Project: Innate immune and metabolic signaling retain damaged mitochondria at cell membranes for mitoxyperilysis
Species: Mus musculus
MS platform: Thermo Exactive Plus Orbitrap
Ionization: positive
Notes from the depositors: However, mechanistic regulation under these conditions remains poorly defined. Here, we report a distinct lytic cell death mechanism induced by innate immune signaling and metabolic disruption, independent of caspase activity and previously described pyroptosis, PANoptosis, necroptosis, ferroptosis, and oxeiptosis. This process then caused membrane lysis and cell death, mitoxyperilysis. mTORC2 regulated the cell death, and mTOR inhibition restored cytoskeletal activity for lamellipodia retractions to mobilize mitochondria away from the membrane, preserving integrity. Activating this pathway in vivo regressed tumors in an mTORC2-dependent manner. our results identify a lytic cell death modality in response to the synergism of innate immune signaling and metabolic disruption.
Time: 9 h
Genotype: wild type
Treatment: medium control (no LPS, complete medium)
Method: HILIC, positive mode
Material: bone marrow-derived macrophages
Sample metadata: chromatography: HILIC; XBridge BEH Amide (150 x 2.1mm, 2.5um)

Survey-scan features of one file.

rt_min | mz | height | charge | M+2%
12.06 | 199.001 | 1.2e6 | - | -
12.06 | 87.004 | 8.2e5 | - | -
12.06 | 153.979 | 8.2e5 | - | -
12.06 | 189.888 | 7.4e5 | - | -
12.06 | 154.990 | 6.3e5 | - | -
12.06 | 159.970 | 6.2e5 | - | -
12.06 | 196.169 | 5.6e5 | - | -
12.06 | 174.956 | 5.5e5 | - | -
12.06 | 154.977 | 5.5e5 | - | -
12.06 | 149.940 | 5.2e5 | - | -
12.06 | 200.996 | 4.9e5 | - | -
12.06 | 191.885 | 4.8e5 | - | -
12.06 | 163.990 | 4.7e5 | - | -
12.06 | 206.820 | 4.7e5 | - | -
12.06 | 184.933 | 4.5e5 | - | -
12.06 | 215.011 | 4.4e5 | - | -
12.06 | 208.817 | 4.3e5 | - | -
12.06 | 253.028 | 4.0e5 | - | -
12.06 | 111.020 | 3.8e5 | - | -
12.06 | 213.982 | 3.4e5 | - | -
12.06 | 64.016 | 3.4e5 | - | -
12.06 | 195.005 | 3.4e5 | - | -
12.06 | 324.734 | 3.2e5 | - | -
12.06 | 139.988 | 2.8e5 | - | -
12.10 | 309.111 | 2.8e6 | 1 | -
12.10 | 488.300 | 2.7e6 | 1 | -
12.10 | 432.237 | 2.6e6 | 1 | -
12.10 | 250.104 | 1.8e6 | - | -
12.10 | 119.085 | 8.2e5 | - | -
12.10 | 245.076 | 8.1e5 | - | -
12.10 | 316.211 | 6.6e5 | - | -
12.10 | 135.080 | 5.8e5 | - | -
12.10 | 559.323 | 5.3e5 | - | -
12.10 | 430.243 | 5.3e5 | - | -
12.10 | 281.137 | 4.3e5 | - | -
12.10 | 382.200 | 3.9e5 | - | -
12.10 | 183.996 | 3.7e5 | - | -
12.10 | 199.180 | 3.7e5 | - | -
12.10 | 399.143 | 3.7e5 | - | -
12.10 | 160.043 | 3.2e5 | - | -
12.10 | 404.235 | 3.0e5 | - | -
12.10 | 249.196 | 2.6e5 | - | -
12.14 | 115.069 | 3.4e6 | 1 | -
12.14 | 285.216 | 3.1e6 | - | -
12.14 | 367.171 | 1.6e6 | 1 | -
12.14 | 343.004 | 1.2e6 | - | -
12.14 | 115.063 | 9.8e5 | - | -
12.14 | 161.092 | 7.5e5 | - | -
12.14 | 144.065 | 7.0e5 | - | -
12.14 | 136.048 | 4.8e5 | - | -
12.14 | 272.258 | 4.3e5 | - | -
12.14 | 718.019 | 2.9e5 | - | -
12.14 | 226.191 | 2.9e5 | - | -
12.14 | 271.205 | 2.4e5 | - | -
12.14 | 716.023 | 2.4e5 | - | -
12.18 | 140.143 | 2.4e6 | - | -
12.18 | 206.084 | 1.6e6 | 1 | -
12.18 | 269.185 | 1.1e6 | - | -
12.18 | 236.095 | 7.1e5 | - | -
12.18 | 346.999 | 4.7e5 | - | -
12.18 | 226.082 | 3.5e5 | - | -
12.22 | 381.187 | 2.9e6 | 1 | -
12.22 | 213.159 | 1.1e6 | - | -
12.22 | 124.087 | 9.4e5 | - | -
12.22 | 170.096 | 8.3e5 | - | -
12.22 | 279.169 | 5.2e5 | - | -
12.22 | 123.079 | 4.5e5 | - | -
12.22 | 101.060 | 4.4e5 | - | -
12.22 | 290.122 | 3.1e5 | - | -
12.22 | 80.049 | 2.5e5 | - | -
12.26 | 309.111 | 1.7e6 | - | -
12.26 | 112.050 | 5.5e5 | - | -
12.26 | 663.451 | 5.3e5 | - | -
12.26 | 292.102 | 3.7e5 | - | -
12.26 | 201.160 | 2.9e5 | - | -
12.26 | 258.108 | 2.7e5 | - | -
12.30 | 170.129 | 3.7e6 | 1 | -
12.30 | 269.101 | 3.5e6 | 1 | -
12.30 | 227.125 | 2.2e6 | 1 | -
12.30 | 345.002 | 1.0e6 | - | -
12.30 | 172.119 | 9.9e5 | - | -
12.30 | 341.007 | 6.4e5 | - | -
12.30 | 202.180 | 6.1e5 | - | -
12.30 | 274.091 | 5.8e5 | 1 | -
12.30 | 700.569 | 5.2e5 | 1 | -
12.30 | 181.163 | 5.0e5 | - | -
12.30 | 181.999 | 3.8e5 | - | -
12.30 | 137.059 | 3.0e5 | - | -
12.30 | 242.174 | 2.6e5 | - | -
12.30 | 520.508 | 2.6e5 | - | -
12.34 | 146.117 | 5.8e5 | - | -
12.34 | 247.143 | 5.0e5 | - | -
12.34 | 116.143 | 3.8e5 | - | -
12.34 | 290.002 | 3.4e5 | - | -
12.42 | 239.175 | 4.5e5 | - | -
12.46 | 332.242 | 3.1e5 | - | -
12.50 | 524.298 | 7.8e5 | 1 | -
12.50 | 115.123 | 7.0e5 | - | -
12.50 | 195.114 | 3.4e5 | - | -
12.50 | 334.294 | 3.2e5 | - | -
12.50 | 316.284 | 3.1e5 | - | -
12.50 | 164.056 | 2.9e5 | - | -
12.50 | 414.332 | 2.6e5 | - | -
12.54 | 90.063 | 4.6e5 | - | -
12.58 | 526.313 | 3.3e6 | 1 | 4
12.58 | 363.288 | 1.5e6 | 1 | -
12.58 | 548.295 | 6.2e5 | 1 | -
12.58 | 353.115 | 5.8e5 | 1 | -
12.58 | 215.175 | 3.9e5 | - | -
12.58 | 645.299 | 3.4e5 | - | -
12.58 | 582.232 | 2.7e5 | - | -
12.58 | 227.175 | 2.5e5 | - | -
12.62 | 166.072 | 8.1e5 | - | -
12.62 | 267.206 | 2.8e5 | - | -
12.66 | 174.953 | 3.8e6 | - | -
12.66 | 415.211 | 3.5e6 | - | -
12.66 | 89.507 | 3.2e6 | - | -
12.66 | 113.964 | 3.0e6 | - | -
12.66 | 133.927 | 2.9e6 | - | -
12.66 | 157.975 | 2.3e6 | - | -
12.66 | 199.001 | 2.3e6 | - | -
12.66 | 154.990 | 1.7e6 | - | -
12.66 | 153.979 | 1.5e6 | - | -
12.66 | 149.940 | 1.2e6 | - | -
12.66 | 184.933 | 1.2e6 | - | -
12.66 | 253.028 | 1.2e6 | - | -
12.66 | 87.044 | 1.1e6 | - | -
12.66 | 163.990 | 1.1e6 | - | -
12.66 | 174.957 | 1.0e6 | - | -
12.66 | 159.970 | 9.6e5 | - | -
12.66 | 213.983 | 8.6e5 | - | -
12.66 | 200.997 | 8.1e5 | - | -
12.66 | 99.512 | 7.9e5 | - | -
12.66 | 133.930 | 7.5e5 | - | -
12.66 | 139.988 | 7.4e5 | - | -
12.66 | 154.977 | 7.4e5 | - | -
12.66 | 186.930 | 7.3e5 | - | -
12.66 | 64.016 | 7.1e5 | - | -
12.66 | 215.011 | 6.8e5 | - | -
12.66 | 189.888 | 6.8e5 | - | -
12.66 | 111.020 | 6.5e5 | - | -
12.66 | 243.174 | 5.7e5 | - | -
12.66 | 195.005 | 5.7e5 | - | -
12.66 | 208.817 | 4.9e5 | - | -
12.66 | 181.033 | 4.4e5 | - | -
12.66 | 206.820 | 4.3e5 | - | -
12.66 | 176.952 | 4.2e5 | - | -
12.66 | 191.885 | 4.0e5 | - | -
12.66 | 196.004 | 3.7e5 | - | -
12.66 | 603.292 | 3.7e5 | - | -
12.66 | 221.169 | 3.1e5 | - | -
12.66 | 272.185 | 2.9e5 | - | -
12.70 | 102.128 | 2.8e6 | 1 | -
12.70 | 361.273 | 2.3e6 | - | -
12.70 | 621.300 | 1.3e6 | 1 | -
12.70 | 116.045 | 6.2e5 | - | -
12.70 | 643.283 | 5.4e5 | - | -
12.74 | 202.107 | 2.5e6 | 1 | -
12.74 | 367.171 | 2.1e6 | 1 | -
12.74 | 242.099 | 1.4e6 | 1 | -
12.74 | 139.050 | 1.4e6 | - | -
12.74 | 184.097 | 9.0e5 | - | -
12.74 | 281.116 | 7.3e5 | - | -
12.74 | 199.090 | 5.4e5 | - | -
12.74 | 253.227 | 3.9e5 | - | -
12.74 | 203.015 | 3.5e5 | - | -
12.74 | 97.076 | 3.4e5 | - | -
12.74 | 90.055 | 3.3e5 | - | -
12.74 | 321.193 | 2.7e5 | - | -
12.78 | 159.051 | 1.6e6 | 1 | -
12.78 | 88.112 | 1.0e6 | - | -
12.78 | 188.107 | 5.0e5 | - | -
12.78 | 498.282 | 4.9e5 | - | -
12.78 | 171.089 | 4.7e5 | - | -
12.78 | 298.114 | 2.9e5 | - | -
12.82 | 172.146 | 3.5e6 | - | -
12.82 | 601.333 | 3.1e6 | 1 | -
12.82 | 623.314 | 2.6e6 | 1 | -
12.82 | 280.214 | 2.1e6 | - | -
12.82 | 136.112 | 2.0e6 | - | -
12.82 | 153.138 | 1.6e6 | - | -
12.82 | 260.185 | 1.5e6 | 1 | -
12.82 | 341.304 | 1.4e6 | - | -
12.82 | 282.211 | 5.8e5 | - | -
12.82 | 122.096 | 5.3e5 | - | -
12.82 | 152.057 | 4.5e5 | - | -
12.82 | 96.081 | 4.3e5 | - | -
12.82 | 391.175 | 2.5e5 | - | -
12.86 | 587.354 | 9.6e5 | 1 | 9
12.86 | 136.021 | 3.9e5 | - | -
12.86 | 467.195 | 3.2e5 | - | -
12.86 | 313.273 | 3.1e5 | - | -
12.86 | 164.139 | 2.4e5 | - | -
12.90 | 581.307 | 3.6e6 | 1 | -
12.90 | 157.133 | 2.5e6 | 1 | -
12.90 | 172.156 | 1.3e6 | - | -
12.90 | 599.318 | 1.3e6 | 1 | -
12.90 | 155.154 | 5.2e5 | - | -
12.90 | 180.076 | 2.8e5 | - | -
12.94 | 83.085 | 2.2e6 | 1 | -
12.94 | 274.091 | 1.9e6 | 1 | -
12.94 | 585.339 | 1.1e6 | - | -
12.94 | 292.102 | 1.1e6 | 1 | -
12.94 | 173.165 | 6.1e5 | - | -
12.94 | 311.257 | 3.4e5 | - | -
12.94 | 862.621 | 3.1e5 | - | -
12.94 | 98.096 | 3.0e5 | - | -
12.94 | 144.938 | 2.8e5 | - | -
12.94 | 682.559 | 2.6e5 | - | -
12.94 | 318.180 | 2.6e5 | - | -
12.98 | 143.118 | 1.7e6 | - | -
12.98 | 700.569 | 5.6e5 | 1 | -
12.98 | 520.508 | 2.9e5 | - | -
12.98 | 151.006 | 2.4e5 | - | -
13.02 | 599.547 | 3.7e6 | 1 | -
13.02 | 377.144 | 1.8e6 | 1 | -
13.02 | 555.291 | 1.5e6 | - | -
13.02 | 125.107 | 1.0e6 | - | -
13.02 | 213.196 | 8.5e5 | - | -
13.02 | 279.169 | 8.1e5 | 1 | -
13.02 | 239.211 | 3.3e5 | - | -
13.02 | 169.133 | 3.2e5 | - | -
13.02 | 243.133 | 2.5e5 | - | -
13.02 | 132.138 | 2.4e5 | - | -
13.06 | 559.323 | 8.3e5 | - | -
13.10 | 528.179 | 2.8e5 | - | -
13.14 | 246.206 | 1.5e6 | 1 | -
13.14 | 187.144 | 1.3e6 | - | -
13.14 | 199.180 | 6.1e5 | - | -
13.14 | 221.169 | 4.4e5 | - | -
13.14 | 304.211 | 4.1e5 | - | -
13.14 | 126.972 | 2.9e5 | - | -
13.18 | 465.344 | 1.6e6 | - | -
13.18 | 272.185 | 7.2e5 | - | -
13.18 | 184.144 | 5.6e5 | - | -
13.18 | 132.065 | 4.2e5 | - | -
13.18 | 253.190 | 3.3e5 | - | -
13.22 | 225.196 | 4.4e5 | - | -
13.22 | 307.266 | 3.1e5 | - | -
13.22 | 172.169 | 2.6e5 | - | -
13.26 | 245.185 | 1.9e6 | 1 | -
13.26 | 228.097 | 3.9e5 | - | -
13.30 | 138.043 | 3.0e6 | - | -
13.30 | 291.069 | 1.0e6 | 1 | -
13.30 | 137.089 | 3.0e5 | - | -
13.34 | 86.096 | 2.3e6 | - | -
13.34 | 100.112 | 8.3e5 | - | -
13.38 | 197.165 | 4.7e5 | - | -
13.38 | 371.314 | 3.6e5 | 1 | -
13.42 | 266.138 | 1.3e6 | - | -
13.42 | 160.076 | 1.1e6 | - | -
13.42 | 184.169 | 6.6e5 | - | -
13.42 | 102.091 | 4.9e5 | - | -
13.42 | 90.063 | 4.8e5 | - | -
13.42 | 265.154 | 2.9e5 | - | -
13.42 | 144.113 | 2.7e5 | - | -
13.42 | 88.087 | 2.7e5 | - | -
13.46 | 138.128 | 3.7e6 | 1 | -
13.46 | 137.003 | 3.4e5 | - | -
13.46 | 88.050 | 3.4e5 | - | -
13.50 | 123.117 | 7.5e5 | - | -
13.50 | 155.118 | 6.7e5 | 1 | -
13.50 | 186.162 | 4.4e5 | - | -
13.50 | 137.088 | 4.0e5 | - | -
13.50 | 73.076 | 3.9e5 | - | -
13.53 | 111.092 | 1.2e6 | 1 | -
13.53 | 206.175 | 6.4e5 | - | -
13.53 | 185.128 | 5.7e5 | - | -
13.53 | 128.118 | 4.3e5 | - | -
13.53 | 168.138 | 3.9e5 | - | -
13.53 | 733.956 | 3.7e5 | 2 | -
13.53 | 88.063 | 3.5e5 | - | -
13.53 | 141.102 | 3.4e5 | - | -
13.57 | 72.081 | 1.6e6 | 1 | -
13.57 | 720.947 | 3.7e5 | 1 | -
13.57 | 204.123 | 2.8e5 | - | -
13.61 | 138.043 | 3.7e6 | 1 | -
13.61 | 281.116 | 1.9e6 | - | -
13.61 | 244.154 | 1.4e6 | - | -
13.61 | 342.176 | 9.6e5 | 1 | -
13.61 | 314.145 | 7.4e5 | - | -
13.61 | 132.102 | 6.0e5 | - | -
13.61 | 119.035 | 5.6e5 | - | -
13.61 | 465.344 | 5.2e5 | - | -
13.61 | 270.085 | 3.2e5 | - | -
13.61 | 70.065 | 3.2e5 | - | -
13.61 | 110.035 | 3.2e5 | - | -
13.65 | 274.091 | 2.3e6 | 1 | -
13.65 | 292.102 | 1.8e6 | - | -
13.65 | 689.892 | 1.5e6 | 2 | -
13.65 | 669.896 | 9.5e5 | 2 | -
13.65 | 819.285 | 6.3e5 | 1 | -
13.65 | 680.886 | 6.1e5 | 2 | -
13.65 | 144.065 | 5.8e5 | - | -
13.65 | 700.883 | 4.4e5 | 2 | -
13.65 | 154.134 | 4.0e5 | - | -
13.65 | 126.055 | 3.0e5 | - | -
13.65 | 705.861 | 3.0e5 | 2 | -
13.65 | 700.569 | 2.5e5 | - | -
13.69 | 173.165 | 7.0e5 | - | -
13.69 | 146.117 | 3.1e5 | - | -
13.69 | 721.449 | 2.8e5 | - | -
13.73 | 60.081 | 7.6e5 | - | -
13.73 | 104.134 | 6.2e5 | 1 | -
13.77 | 713.064 | 3.2e6 | - | -
13.77 | 715.061 | 2.8e6 | - | -
13.77 | 709.070 | 1.4e6 | - | -
13.77 | 448.050 | 1.3e6 | - | -
13.77 | 503.050 | 2.7e5 | - | -
13.81 | 329.149 | 2.2e6 | 1 | -
13.81 | 104.118 | 7.3e5 | - | -
13.81 | 450.047 | 5.5e5 | - | -
13.81 | 614.380 | 3.2e5 | 2 | -
13.81 | 89.507 | 3.2e5 | - | -
13.81 | 104.095 | 2.9e5 | - | -
13.81 | 397.043 | 2.4e5 | - | -
13.85 | 497.059 | 5.5e5 | - | -
13.85 | 104.118 | 4.7e5 | - | -
13.85 | 625.371 | 2.4e5 | 2 | -
13.89 | 152.057 | 7.8e5 | - | -
13.89 | 533.355 | 5.1e5 | 1 | -
13.89 | 368.159 | 3.9e5 | - | -
13.93 | 717.058 | 1.4e6 | - | -
13.93 | 287.043 | 1.2e6 | - | -
13.93 | 719.055 | 6.2e5 | - | -
13.93 | 127.123 | 4.1e5 | - | -
13.93 | 88.063 | 4.0e5 | - | -
13.93 | 524.350 | 3.2e5 | - | -
13.93 | 714.061 | 3.1e5 | - | -
13.93 | 157.097 | 2.6e5 | - | -
13.97 | 199.180 | 5.0e5 | - | -
13.97 | 495.238 | 3.9e5 | - | -
13.97 | 309.137 | 2.6e5 | - | -
13.97 | 201.160 | 2.4e5 | - | -
14.01 | 117.102 | 4.6e5 | - | -
14.05 | 116.082 | 9.7e5 | - | -
14.09 | 177.043 | 3.5e6 | - | -
14.09 | 179.040 | 3.4e6 | - | -
14.09 | 342.043 | 2.5e6 | - | -
14.09 | 285.046 | 2.0e6 | - | -
14.09 | 283.049 | 1.3e6 | - | -
14.09 | 181.037 | 1.0e6 | - | -
14.09 | 395.046 | 7.1e5 | - | -
14.09 | 344.040 | 6.6e5 | - | -
14.09 | 533.857 | 3.9e5 | - | -
14.09 | 230.046 | 3.8e5 | - | -
14.13 | 76.076 | 3.5e6 | - | -
14.13 | 334.112 | 2.6e6 | 1 | -
14.13 | 391.052 | 1.3e6 | - | -
14.13 | 393.049 | 1.2e6 | - | -
14.13 | 102.091 | 1.1e6 | - | -
14.13 | 496.165 | 7.3e5 | - | -
14.13 | 862.621 | 5.8e5 | 1 | -
14.13 | 461.253 | 5.5e5 | - | -
14.13 | 232.043 | 4.3e5 | - | -
14.13 | 115.123 | 3.5e5 | - | -
14.13 | 844.610 | 2.5e5 | 1 | -
14.17 | 116.107 | 1.9e6 | 1 | -
14.17 | 164.128 | 1.6e6 | - | -
14.17 | 87.092 | 1.3e6 | - | -
14.17 | 167.154 | 1.3e6 | - | -
14.17 | 91.054 | 8.9e5 | - | -
14.17 | 118.123 | 7.1e5 | - | -
14.17 | 210.196 | 6.4e5 | - | -
14.17 | 144.982 | 6.1e5 | - | -
14.17 | 187.053 | 4.6e5 | - | -
14.17 | 289.040 | 4.2e5 | - | -
14.17 | 120.045 | 3.6e5 | - | -
14.17 | 515.169 | 3.5e5 | - | -
14.17 | 139.002 | 2.9e5 | - | -
14.17 | 86.060 | 2.9e5 | - | -
14.17 | 146.980 | 2.9e5 | - | -
14.17 | 206.084 | 2.6e5 | - | -
14.17 | 781.433 | 2.5e5 | - | -
14.21 | 139.123 | 2.9e6 | 1 | -
14.21 | 711.067 | 2.8e6 | - | -
14.21 | 150.112 | 2.5e6 | - | -
14.21 | 72.081 | 2.3e6 | - | -
14.21 | 88.076 | 1.8e6 | - | -
14.21 | 170.060 | 1.7e6 | - | -
14.21 | 113.107 | 1.7e6 | - | -
14.21 | 129.102 | 1.7e6 | - | -
14.21 | 192.069 | 1.7e6 | 1 | -
14.21 | 296.993 | 1.4e6 | 1 | 45
14.21 | 130.065 | 1.2e6 | - | -
14.21 | 245.058 | 1.1e6 | - | -
14.21 | 143.073 | 9.3e5 | - | -
14.21 | 206.094 | 8.4e5 | - | -
14.21 | 189.068 | 8.2e5 | - | -
14.21 | 137.107 | 8.1e5 | - | -
14.21 | 155.118 | 7.7e5 | - | -
14.21 | 236.095 | 7.6e5 | - | -
14.21 | 125.107 | 7.4e5 | - | -
14.21 | 442.059 | 7.2e5 | - | -
14.21 | 85.076 | 7.0e5 | - | -
14.21 | 142.065 | 7.0e5 | - | -
14.21 | 166.029 | 6.8e5 | - | -
14.21 | 118.086 | 6.7e5 | - | -
14.21 | 73.076 | 6.7e5 | - | -
14.21 | 294.992 | 6.1e5 | - | -
